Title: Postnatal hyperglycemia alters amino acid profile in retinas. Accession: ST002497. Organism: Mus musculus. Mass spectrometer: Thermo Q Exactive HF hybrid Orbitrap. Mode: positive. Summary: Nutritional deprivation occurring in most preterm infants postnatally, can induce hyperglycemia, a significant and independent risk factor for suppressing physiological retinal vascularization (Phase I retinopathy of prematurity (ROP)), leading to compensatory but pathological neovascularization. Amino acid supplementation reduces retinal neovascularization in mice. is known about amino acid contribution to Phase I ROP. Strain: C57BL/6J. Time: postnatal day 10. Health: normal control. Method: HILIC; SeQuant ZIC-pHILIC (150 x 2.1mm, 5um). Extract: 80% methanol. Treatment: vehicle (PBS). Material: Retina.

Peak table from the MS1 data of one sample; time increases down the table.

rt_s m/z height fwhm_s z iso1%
185 142.123 2.9e4 27 - -
185 156.077 2.9e4 9 - -
187 388.254 2.5e5 11 1 22
187 432.280 1.9e5 12 1 21
187 340.233 8.6e4 12 - -
187 182.081 7.0e4 13 - -
187 217.118 5.5e4 11 - -
187 197.128 5.5e4 17 - -
187 508.251 4.9e4 8 - -
187 371.228 4.7e4 12 - -
187 228.105 3.9e4 8 - -
187 115.087 3.4e4 13 - -
187 294.154 3.3e4 8 - -
188 193.143 2.7e5 9 - -
188 210.170 9.7e4 11 - -
188 136.087 9.7e4 9 - -
188 154.097 5.4e4 8 - -
188 209.117 5.1e4 9 - -
188 196.118 3.7e4 8 - -
188 412.306 3.6e4 11 - -
188 165.139 3.5e4 11 - -
189 164.074 2.2e5 8 - -
189 342.264 1.5e5 14 1 25
189 99.092 8.0e4 9 - -
189 131.118 7.2e4 9 - -
189 128.107 5.7e4 11 - -
189 211.144 5.5e4 15 - -
189 220.133 4.3e4 11 - -
189 194.097 4.0e4 7 - -
189 170.088 3.6e4 8 - -
189 288.144 3.0e4 13 - -
189 256.096 3.0e4 8 - -
191 201.123 3.1e5 9 1 8
191 248.128 9.8e4 8 - -
191 327.201 8.7e4 10 - -
191 203.139 8.5e4 11 - -
191 232.154 6.0e4 11 - -
191 315.133 5.7e4 11 - -
191 247.154 5.5e4 8 - -
191 145.043 5.4e4 9 - -
191 272.116 3.9e4 7 - -
192 245.186 1.0e5 10 - -
192 184.108 7.7e4 7 - -
192 142.098 7.2e4 10 - -
192 187.108 5.7e4 10 - -
193 262.165 1.9e5 10 1 13
193 230.175 1.8e5 8 - -
193 212.164 1.0e5 11 - -
193 190.144 9.3e4 11 - -
193 151.123 8.6e4 11 - -
193 284.146 6.3e4 8 - -
193 229.101 4.9e4 8 - -
195 316.248 3.5e5 10 1 16
195 215.139 1.6e5 8 - -
195 172.133 1.2e5 18 - -
195 386.290 1.1e5 12 1 23
195 255.025 1.1e5 8 - -
195 188.074 9.8e4 8 - -
195 219.113 7.7e4 10 - -
195 388.305 7.3e4 12 - -
195 166.098 6.4e4 16 - -
195 328.248 6.3e4 11 - -
195 212.139 4.9e4 7 - -
195 455.225 4.4e4 7 - -
195 450.270 4.2e4 7 - -
195 111.117 3.5e4 8 - -
196 265.164 3.1e5 5 1 10
196 196.097 2.2e5 7 - -
196 222.112 2.0e5 7 - -
196 177.112 2.0e5 7 - -
196 387.719 1.8e5 9 2 38
196 384.274 1.7e5 11 1 21
196 218.084 1.7e5 9 - -
196 184.060 1.4e5 7 - -
196 229.155 1.3e5 7 - -
196 167.107 1.3e5 13 - -
196 216.069 1.2e5 5 - -
196 230.150 1.2e5 7 - -
196 312.217 1.1e5 7 - -
196 302.232 9.6e4 7 - -
196 185.117 8.5e4 14 - -
196 199.108 8.5e4 7 - -
196 197.117 8.1e4 10 - -
196 161.074 8.0e4 9 - -
196 109.102 7.2e4 8 - -
196 225.999 6.9e4 5 - -
196 276.123 6.6e4 5 - -
196 158.118 6.5e4 12 - -
196 272.160 6.3e4 5 - -
196 473.240 6.3e4 7 - -
196 107.050 5.9e4 9 - -
196 382.259 5.9e4 9 - -
196 170.081 5.6e4 7 - -
196 155.107 5.5e4 22 - -
196 173.129 5.2e4 12 - -
196 213.112 4.8e4 7 - -
196 238.167 4.6e4 8 - -
196 212.020 4.6e4 10 - -
196 161.128 4.6e4 6 - -
196 215.128 4.4e4 8 - -
196 143.107 4.1e4 9 - -
196 290.159 4.1e4 9 - -
196 265.154 4.0e4 7 - -
196 257.149 4.0e4 24 - -
196 244.154 3.8e4 18 - -
196 173.117 3.7e4 7 - -
196 222.091 3.5e4 5 - -
196 240.158 3.3e4 15 - -
196 240.078 3.3e4 10 - -
196 183.113 3.2e4 11 - -
196 233.138 3.1e4 7 - -
196 97.065 3.1e4 15 - -
198 180.081 3.6e5 7 - -
198 187.144 3.4e5 7 1 7
198 360.274 3.2e5 7 1 23
198 358.258 2.7e5 7 1 22
198 206.084 2.2e5 6 - -
198 204.123 2.0e5 8 - -
198 275.142 1.7e5 6 - -
198 216.159 1.7e5 6 - -
198 120.081 1.6e5 6 - -
198 299.163 1.5e5 7 - -
198 166.086 1.5e5 9 - -
198 348.134 1.4e5 8 - -
198 231.170 1.2e5 6 - -
198 198.149 1.2e5 6 - -
198 183.102 1.1e5 6 - -
198 261.121 1.0e5 11 - -
198 208.046 8.4e4 6 - -
198 174.112 8.1e4 28 - -
198 300.216 7.7e4 5 - -
198 233.095 7.7e4 6 - -
198 277.094 7.6e4 6 - -
198 304.118 7.5e4 6 - -
198 159.047 7.0e4 6 - -
198 201.112 6.9e4 6 - -
198 245.138 6.5e4 8 - -
198 280.175 6.4e4 6 - -
198 326.980 6.1e4 6 - -
198 288.013 6.1e4 6 - -
198 174.149 5.9e4 23 - -
198 227.128 5.1e4 6 - -
198 402.126 4.8e4 6 - -
198 133.086 4.8e4 9 - -
198 356.243 4.7e4 6 - -
198 141.091 4.7e4 18 - -
198 248.095 4.6e4 6 - -
198 188.139 4.6e4 5 - -
198 169.086 4.5e4 20 - -
198 402.212 4.3e4 6 - -
198 195.113 4.3e4 12 - -
198 220.097 4.1e4 5 - -
198 252.123 4.1e4 6 - -
198 186.112 4.1e4 20 - -
198 251.149 4.0e4 5 - -
198 218.124 4.0e4 5 - -
198 153.091 4.0e4 13 - -
198 171.102 3.8e4 11 - -
198 263.138 3.8e4 5 - -
198 236.149 3.7e4 13 - -
198 232.191 3.7e4 9 - -
198 271.165 3.4e4 6 - -
198 165.091 3.4e4 7 - -
198 189.123 3.3e4 8 - -
198 160.133 3.3e4 8 - -
198 188.128 3.2e4 16 - -
198 165.113 3.1e4 25 - -
198 202.155 3.0e4 6 - -
198 172.097 2.9e4 11 - -
199 286.201 2.3e5 8 1 13
199 307.115 2.2e5 10 - -
199 330.227 1.7e5 12 1 18
199 185.128 1.0e5 13 - -
199 285.133 1.0e5 9 - -
199 173.074 9.4e4 12 - -
199 302.160 5.0e4 9 - -
199 274.201 4.8e4 10 - -
199 165.076 4.6e4 8 - -
199 216.134 4.5e4 10 - -
199 279.144 3.9e4 6 - -
201 212.149 2.4e5 21 1 7
201 235.080 7.0e4 74 - -
203 105.074 3.3e4 71 - -
204 250.051 1.1e5 66 - -
205 152.128 1.2e5 16 - -
205 196.126 8.3e4 23 - -
205 135.102 6.8e4 18 - -
207 157.170 1.1e5 48 1 9
208 168.946 1.5e5 66 - -
208 142.086 9.3e4 24 1 14
208 190.053 7.6e4 33 - -
208 224.041 7.3e4 32 - -
208 215.070 5.7e4 17 - -
208 134.071 3.8e4 18 - -
208 212.039 3.6e4 36 - -
208 165.048 3.1e4 11 - -
210 134.027 3.3e4 27 - -
212 219.080 2.8e5 41 1 7
212 103.087 5.7e4 17 - -
212 166.053 3.1e4 16 - -
212 162.095 3.0e4 30 - -
213 267.145 5.6e4 30 - -
213 195.058 5.2e4 16 - -
213 116.053 3.5e4 42 - -
215 125.071 1.6e5 246 - -
215 236.091 1.3e5 45 - -
215 152.016 1.0e5 12 - -
216 222.052 8.5e4 16 - -
216 162.022 2.9e4 10 - -
217 227.175 6.1e4 27 - -
219 154.097 1.6e5 19 1 6
219 222.079 5.2e4 47 - -
219 145.032 4.5e4 35 - -
221 144.927 6.4e4 65 - -
223 167.994 2.8e5 11 1 5
224 261.189 7.9e4 62 - -
225 146.081 1.7e5 17 - -
231 168.123 1.9e5 23 1 5
231 120.056 1.9e5 14 1 5
232 110.060 3.0e4 27 - -
233 100.076 1.9e5 69 1 5
233 221.170 4.4e4 19 - -
235 151.032 1.3e5 15 1 8
238 298.003 4.5e4 26 - -
238 221.051 3.4e4 30 - -
239 282.110 2.9e4 33 - -
240 133.097 5.0e4 23 - -
242 86.061 1.3e5 23 - -
242 130.967 1.2e5 26 - -
242 105.043 8.1e4 97 - -
242 134.081 5.5e4 26 - -
242 330.948 5.4e4 36 - -
242 175.108 4.5e4 28 - -
242 402.070 4.0e4 26 - -
242 206.138 3.6e4 26 - -
243 233.915 3.6e5 17 1 20
243 174.022 2.5e5 27 1 6
243 299.094 8.1e4 25 1 27
243 132.965 5.3e4 27 - -
243 178.029 4.4e4 36 - -
243 129.066 4.1e4 31 - -
245 103.956 5.7e4 23 - -
246 237.911 5.8e4 17 - -
247 301.096 2.9e4 31 - -
249 123.080 1.4e5 4 - -
249 145.013 5.1e4 13 - -
249 298.189 4.1e4 22 - -
250 142.098 6.9e4 32 - -
250 172.108 5.7e4 10 - -
250 127.087 3.7e4 37 - -
250 509.185 2.9e4 27 - -
252 131.054 3.0e4 10 - -
253 145.014 3.3e4 12 - -
254 172.108 7.2e4 8 - -
254 114.055 4.2e4 13 - -
255 72.045 5.7e4 19 - -
257 225.948 5.6e4 26 - -
257 256.063 3.3e4 35 - -
258 277.118 3.7e4 32 - -
259 80.050 2.7e5 8 - -
259 194.081 1.5e5 43 1 16
259 123.153 1.1e5 12 - -
259 165.085 8.9e4 20 - -
259 211.119 6.9e4 23 - -
259 113.071 6.7e4 28 - -
259 212.033 5.0e4 124 - -
259 284.331 3.6e4 42 - -
259 405.199 3.0e4 12 - -
261 123.006 2.3e5 12 - -
261 123.129 1.8e5 7 - -
261 122.961 8.0e4 17 - -
261 123.076 7.7e4 8 - -
261 123.089 5.7e4 21 - -
261 202.118 5.2e4 24 - -
261 123.022 5.1e4 10 - -
261 122.932 4.4e4 9 - -
261 78.034 4.2e4 17 - -
261 160.116 3.8e4 17 - -
261 91.030 3.1e4 59 - -
262 123.104 2.3e5 12 - -
262 118.087 1.1e5 25 - -
262 123.025 5.3e4 18 - -
262 123.021 4.7e4 18 - -
262 237.072 3.6e4 18 - -
262 353.426 3.3e4 17 - -
264 122.678 1.0e5 15 3 41
264 122.681 9.4e4 20 - -
264 123.434 9.3e4 14 - -
264 123.431 9.1e4 17 - -
264 265.079 8.3e4 29 - -
264 261.121 7.1e4 85 - -
264 226.003 4.7e4 22 - -
264 353.430 4.2e4 18 - -
264 904.774 3.8e4 21 - -
264 226.193 3.5e4 20 - -
264 461.621 3.2e4 24 - -
264 420.332 3.0e4 37 - -
264 193.072 3.0e4 46 - -
265 287.061 1.3e5 24 - -
265 243.097 5.4e4 31 - -
265 279.250 3.6e4 18 - -
266 96.045 2.1e5 22 1 11
266 124.033 2.1e5 16 - -
266 79.042 1.5e5 17 - -
266 104.107 4.6e4 15 - -
266 400.887 3.8e4 46 - -
266 461.615 3.5e4 22 - -
266 115.404 3.4e4 15 - -
268 143.081 3.7e4 36 - -
268 90.056 3.6e4 31 - -
268 157.078 3.4e4 20 - -
268 226.191 3.1e4 24 - -
269 222.784 8.1e4 15 - -
269 327.054 4.0e4 13 - -
269 628.315 3.9e4 16 - -
270 304.211 1.6e5 61 - -
270 120.064 4.2e4 21 - -
270 81.053 4.1e4 14 - -
273 258.170 6.2e4 39 - -
273 107.071 4.2e4 17 - -
274 144.065 8.1e4 55 - -
274 109.076 5.9e4 31 - -
274 305.215 4.3e4 38 - -
275 154.050 3.2e5 22 1 8
275 177.066 2.0e5 21 1 7
275 136.039 2.0e5 21 - -
275 127.050 1.8e5 33 - -
275 97.040 1.6e5 14 - -
275 102.055 1.2e5 26 - -
275 150.058 1.1e5 26 - -
275 167.093 8.4e4 23 - -
275 222.785 4.5e4 12 - -
275 148.060 3.8e4 14 - -
275 236.095 3.0e4 35 - -
276 282.119 8.5e4 26 - -
276 157.133 3.9e4 25 - -
276 165.113 3.2e4 37 - -
278 148.010 8.6e4 9 - -
278 153.031 7.9e4 9 - -
278 246.099 5.9e4 8 - -
278 248.174 4.1e4 36 - -
278 213.988 3.9e4 26 - -
278 83.047 3.7e4 70 - -
278 122.681 3.0e4 5 - -
279 150.047 3.3e4 24 - -
280 302.196 2.2e5 45 - -
280 120.066 1.1e5 16 - -
280 225.948 7.7e4 26 - -
280 344.928 6.4e4 47 - -
280 154.097 5.8e4 26 - -
280 154.063 4.3e4 21 - -
280 134.026 3.3e4 23 - -
280 223.107 3.1e4 30 - -
282 206.048 6.4e4 50 - -
282 246.239 6.4e4 14 - -
283 265.960 5.6e4 46 - -
283 170.117 5.4e4 35 - -
283 100.022 3.2e4 52 - -
284 131.016 1.6e5 25 - -
284 69.045 1.6e5 12 - -
286 153.032 7.5e4 12 - -
286 186.149 4.4e4 41 - -
286 303.199 3.7e4 45 - -
288 85.011 1.5e5 25 - -
288 102.038 1.4e5 24 - -
288 130.086 9.8e4 57 - -
288 246.238 6.4e4 5 - -
288 149.042 5.4e4 26 - -
288 188.128 5.0e4 38 - -
288 151.046 4.9e4 22 - -
288 106.972 4.7e4 90 - -
288 154.990 4.3e4 7 - -
288 115.051 3.2e4 19 - -
290 148.010 9.6e4 7 - -
290 161.092 7.9e4 26 - -
290 180.044 7.5e4 36 - -
290 248.177 3.9e4 44 1 22
291 246.101 6.7e4 30 - -
292 176.037 3.6e5 25 - -
292 116.071 1.8e5 23 - -
292 148.097 1.1e5 20 - -
292 159.014 4.6e4 17 - -
292 193.108 3.9e4 23 - -
294 246.240 7.3e4 18 - -
296 84.045 4.9e4 31 - -
296 187.096 4.1e4 44 - -
296 102.092 3.9e4 36 - -
298 170.092 1.0e5 26 - -
298 179.103 4.4e4 24 - -
298 203.139 3.8e4 46 - -
300 147.076 3.2e4 30 - -
303 124.087 2.3e5 133 - -
303 98.072 1.2e5 5 - -
303 140.082 4.1e4 23 - -
303 122.072 3.2e4 22 - -
304 234.133 1.0e5 35 - -
304 87.056 5.0e4 18 - -
304 227.056 3.3e4 25 - -
307 139.050 2.4e5 24 - -
309 226.053 3.4e5 24 - -
